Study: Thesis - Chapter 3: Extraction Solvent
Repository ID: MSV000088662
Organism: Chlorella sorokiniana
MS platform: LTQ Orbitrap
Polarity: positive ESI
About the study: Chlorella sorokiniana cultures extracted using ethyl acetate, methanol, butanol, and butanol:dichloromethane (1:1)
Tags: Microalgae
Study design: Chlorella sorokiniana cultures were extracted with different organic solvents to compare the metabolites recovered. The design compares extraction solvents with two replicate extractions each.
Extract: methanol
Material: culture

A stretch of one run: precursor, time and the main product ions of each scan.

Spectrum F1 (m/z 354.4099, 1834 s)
94.909[3.7%],107.959[3.3%],144.190[3.8%],164.986[3.2%],165.913[4.5%],169.845[3.3%],205.064[25.9%],205.149[6.0%],210.000[3.0%],235.165[3.4%],
256.060[3.7%],274.242[3.2%],274.262[4.4%],284.070[12.3%],318.733[3.2%],327.051[3.5%],329.738[3.8%],354.409[100.0%]

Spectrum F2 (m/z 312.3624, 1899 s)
92.075[4.3%],108.962[5.5%],116.075[4.4%],133.889[5.4%],145.956[4.5%],190.788[5.7%],204.992[6.1%],205.058[5.7%],205.078[29.2%],205.099[7.9%],
245.003[5.1%],258.115[4.9%],284.071[19.4%],298.050[4.6%],312.363[100.0%]

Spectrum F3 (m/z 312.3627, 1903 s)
76.000[3.6%],123.896[3.7%],140.927[3.5%],187.819[4.3%],192.857[4.2%],196.827[4.0%],202.030[3.4%],204.994[4.6%],205.080[24.3%],208.124[3.0%],
221.863[3.9%],283.776[4.1%],284.070[12.7%],303.123[3.6%],312.363[100.0%]

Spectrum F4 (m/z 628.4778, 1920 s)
205.077[38.3%],205.162[7.3%],206.800[5.7%],210.801[5.6%],236.149[30.6%],248.970[5.5%],251.842[5.4%],284.069[23.4%],372.238[63.1%],373.320[6.8%],
390.248[54.4%],410.109[7.0%],456.368[100.0%],462.158[7.2%],472.482[7.8%],474.379[81.6%],626.616[5.9%],628.478[33.1%]

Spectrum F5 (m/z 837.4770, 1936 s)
246.264[6.5%],280.772[5.8%],284.069[19.6%],295.909[5.6%],302.358[6.5%],329.677[9.6%],380.701[6.6%],472.436[7.1%],537.529[9.1%],539.160[5.6%],
581.237[46.4%],583.252[100.0%],593.195[6.0%],631.633[6.9%],646.167[10.8%],725.655[7.2%],806.954[8.0%],837.478[21.3%]

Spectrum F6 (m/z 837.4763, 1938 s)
239.765[7.0%],284.069[22.7%],336.271[6.2%],393.754[6.8%],394.297[7.3%],425.929[6.2%],472.464[8.0%],575.793[5.8%],580.037[6.3%],581.237[53.5%],
583.252[100.0%],597.639[5.8%],617.096[6.1%],646.152[10.0%],667.106[6.7%],704.246[5.7%],806.958[9.4%],837.475[29.2%]

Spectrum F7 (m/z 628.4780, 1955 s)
204.992[7.8%],205.055[6.6%],205.061[6.8%],205.067[11.5%],205.077[36.7%],205.163[6.2%],236.150[20.4%],284.070[20.8%],345.057[6.0%],372.239[48.7%],
390.249[27.1%],397.130[6.0%],456.369[100.0%],457.313[5.9%],474.380[90.1%],581.933[6.1%],608.193[6.4%],628.479[20.1%]

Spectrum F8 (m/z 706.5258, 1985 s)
204.994[7.1%],205.069[7.4%],205.078[26.4%],205.088[5.7%],205.097[4.2%],236.149[22.5%],284.070[18.6%],406.072[5.5%],428.337[100.0%],446.348[86.5%],
472.431[5.5%],478.316[54.6%],496.327[38.7%],539.911[4.8%],548.107[4.8%],641.222[4.6%],646.109[8.3%],706.527[20.9%]

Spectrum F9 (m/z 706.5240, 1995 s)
204.995[7.5%],205.070[9.1%],205.079[26.9%],205.090[5.4%],236.150[26.7%],284.070[17.4%],418.499[7.2%],428.338[100.0%],429.341[54.0%],446.349[91.5%],
447.352[51.6%],478.317[51.3%],479.321[34.9%],496.328[27.4%],497.332[14.4%],575.809[5.5%],646.099[8.8%],676.904[5.4%]

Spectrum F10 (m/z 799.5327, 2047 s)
274.277[4.7%],284.069[10.0%],316.134[2.8%],366.978[2.8%],448.671[2.9%],456.690[3.4%],497.308[100.0%],507.670[3.1%],543.292[32.2%],571.468[3.4%],
591.119[3.0%],608.492[3.1%],646.100[4.4%],695.643[3.1%],715.718[4.3%],730.945[3.5%],760.104[3.1%],799.532[96.1%]

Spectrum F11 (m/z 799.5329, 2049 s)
249.891[3.2%],284.070[8.1%],302.370[3.2%],345.102[3.1%],366.952[3.1%],373.293[3.4%],418.502[3.6%],439.993[3.0%],459.162[3.0%],472.452[4.3%],
497.308[100.0%],543.293[29.5%],560.756[3.0%],633.970[3.2%],646.082[4.9%],671.549[3.4%],789.256[3.5%],799.533[97.1%]

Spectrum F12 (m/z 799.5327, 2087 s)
245.016[6.9%],265.205[6.7%],274.222[7.9%],284.070[18.8%],301.273[6.8%],329.666[7.3%],350.992[6.9%],356.406[6.8%],356.706[6.7%],374.366[8.2%],
390.241[6.5%],446.510[7.1%],472.391[9.8%],497.309[100.0%],543.293[32.7%],617.002[8.5%],646.152[11.0%],799.533[80.5%]

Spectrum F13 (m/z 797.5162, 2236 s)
205.079[9.9%],205.088[27.2%],284.070[14.5%],418.509[5.3%],426.751[4.8%],495.293[100.0%],522.460[5.5%],523.462[5.0%],524.473[8.3%],525.479[12.2%],
537.558[5.8%],543.293[38.7%],548.678[4.6%],549.489[4.9%],551.491[8.4%],640.459[4.9%],646.017[7.0%],797.516[89.8%]

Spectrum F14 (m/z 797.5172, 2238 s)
205.078[8.6%],205.087[23.5%],205.095[8.3%],284.070[14.5%],373.314[4.4%],472.476[5.2%],495.293[100.0%],522.460[8.1%],523.472[7.2%],524.475[10.5%],
525.479[14.4%],543.293[33.8%],550.491[7.4%],551.495[7.6%],646.029[7.7%],705.480[4.4%],722.006[4.3%],797.515[80.1%]

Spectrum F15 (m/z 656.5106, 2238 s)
205.086[14.5%],205.171[2.0%],242.221[2.0%],284.069[5.6%],299.709[2.0%],358.960[2.1%],374.103[2.7%],383.242[17.3%],389.471[2.0%],429.156[2.3%],
467.372[100.0%],472.490[2.6%],510.534[2.4%],547.325[2.3%],645.999[3.7%]

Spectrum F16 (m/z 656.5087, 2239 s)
172.032[2.1%],205.082[5.7%],205.091[11.4%],283.686[2.4%],284.069[7.9%],334.373[2.1%],383.243[16.8%],467.373[100.0%],515.901[2.1%],600.520[2.1%],
646.010[3.7%]

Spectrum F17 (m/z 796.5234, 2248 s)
205.079[7.6%],205.088[25.5%],205.171[5.9%],248.101[4.6%],284.070[15.8%],299.258[5.2%],521.457[25.6%],522.460[51.0%],523.472[46.5%],524.475[100.0%],
525.270[6.1%],527.675[4.9%],535.473[5.9%],535.652[4.6%],549.487[26.2%],550.490[50.0%],603.586[5.3%],646.004[7.8%]

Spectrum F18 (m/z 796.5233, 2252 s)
205.075[7.1%],205.084[9.5%],205.093[30.4%],205.110[5.5%],223.032[5.8%],284.069[14.2%],373.302[7.6%],442.674[5.6%],511.145[6.5%],521.456[22.2%],
522.459[55.5%],523.471[47.4%],524.135[5.7%],524.476[100.0%],537.555[6.4%],549.487[19.3%],550.490[66.3%],645.984[8.6%]

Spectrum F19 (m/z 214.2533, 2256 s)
155.816[7.2%],176.899[6.7%],204.997[12.0%],205.082[53.7%],205.168[13.4%],214.253[100.0%]

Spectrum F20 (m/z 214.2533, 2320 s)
58.904[4.5%],60.087[4.5%],62.026[4.4%],71.076[4.5%],110.133[6.0%],113.051[4.4%],128.983[4.4%],134.028[5.2%],146.044[4.4%],151.198[4.8%],
205.070[8.0%],205.088[32.1%],205.105[5.3%],205.173[6.2%],214.253[100.0%]

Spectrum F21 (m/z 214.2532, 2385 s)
56.057[4.4%],64.055[5.9%],86.029[5.0%],89.036[4.6%],106.941[4.4%],117.949[4.8%],171.063[4.6%],178.817[5.1%],180.177[5.7%],205.001[8.5%],
205.078[15.4%],205.087[30.4%],205.110[7.9%],214.253[100.0%]
